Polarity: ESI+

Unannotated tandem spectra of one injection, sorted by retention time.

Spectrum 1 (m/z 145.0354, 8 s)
56.9653 ... 3 / 71.0495 ... 3 / 84.9599 ... 100 / 97.0077 ... 2 / 99.0442 ... 10 / 102.9704 ... 28 / 120.9809 ... 15 / 121.9663 ... 10 / 122.0194 ... 38 / 127.0391 ... 3

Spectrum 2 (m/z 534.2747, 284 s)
381.3164 ... 7 / 399.3255 ... 10 / 429.2314 ... 14 / 447.2425 ... 49 / 448.2459 ... 6 / 465.2529 ... 100 / 466.2575 ... 15 / 483.2614 ... 11 / 493.2455 ... 12 / 511.2577 ... 16

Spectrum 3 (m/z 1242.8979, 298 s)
213.1640 ... 2 / 245.1540 ... 3 / 319.2421 ... 4 / 337.2527 ... 6 / 355.2638 ... 100 / 356.2671 ... 9 / 373.2743 ... 64 / 374.2776 ... 6 / 391.2848 ... 4 / 426.3220 ... 24

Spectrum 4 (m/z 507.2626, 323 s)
119.0858 ... 8 / 126.0220 ... 12 / 163.1483 ... 8 / 201.1644 ... 7 / 381.3196 ... 9 / 433.2120 ... 8 / 443.2486 ... 14 / 461.2572 ... 11 / 489.2509 ... 8 / 507.2646 ... 100

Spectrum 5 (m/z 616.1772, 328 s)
59.0497 ... 10 / 193.0526 ... 2 / 305.1706 ... 2 / 323.3446 ... 2 / 491.0359 ... 2 / 498.1518 ... 13 / 557.1650 ... 42 / 558.1698 ... 8 / 616.1781 ... 100

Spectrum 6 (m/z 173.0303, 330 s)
86.0965 ... 19 / 99.0033 ... 9 / 122.0194 ... 58 / 125.9612 ... 5 / 130.0392 ... 8 / 130.9667 ... 9 / 132.0038 ... 19 / 148.9772 ... 21 / 149.9405 ... 7 / 150.0144 ... 100

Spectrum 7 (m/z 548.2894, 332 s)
60.0450 ... 5 / 84.9599 ... 4 / 443.2481 ... 11 / 461.2583 ... 27 / 489.2526 ... 19 / 507.2630 ... 38 / 508.2679 ... 6 / 525.2744 ... 100 / 526.2776 ... 15 / 548.2897 ... 4

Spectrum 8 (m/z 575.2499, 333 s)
139.1280 ... 3 / 237.1678 ... 2 / 266.0422 ... 3 / 270.7114 ... 2 / 399.2512 ... 3 / 422.1348 ... 3 / 445.2933 ... 100 / 446.2975 ... 14 / 529.2452 ... 11 / 547.2551 ... 8

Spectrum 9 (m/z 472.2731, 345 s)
80.9481 ... 21 / 395.2243 ... 3 / 413.2360 ... 41 / 414.2400 ... 3 / 431.2473 ... 51 / 432.2484 ... 4 / 439.9933 ... 2 / 449.2583 ... 100 / 450.2620 ... 12 / 467.2693 ... 17

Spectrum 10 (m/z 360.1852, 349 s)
56.9653 ... 3 / 163.0752 ... 3 / 301.1476 ... 38 / 319.1584 ... 100 / 320.1614 ... 3 / 337.1689 ... 32

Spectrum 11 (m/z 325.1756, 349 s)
62.9823 ... 28 / 64.9778 ... 7 / 75.9767 ... 6 / 307.1624 ... 44 / 325.1752 ... 100

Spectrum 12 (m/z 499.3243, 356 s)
90.9767 ... 3 / 115.0368 ... 16 / 120.9665 ... 6 / 158.9643 ... 1 / 164.0086 ... 4 / 337.2746 ... 3 / 407.2765 ... 17 / 408.2794 ... 1 / 457.2324 ... 3 / 499.3240 ... 100
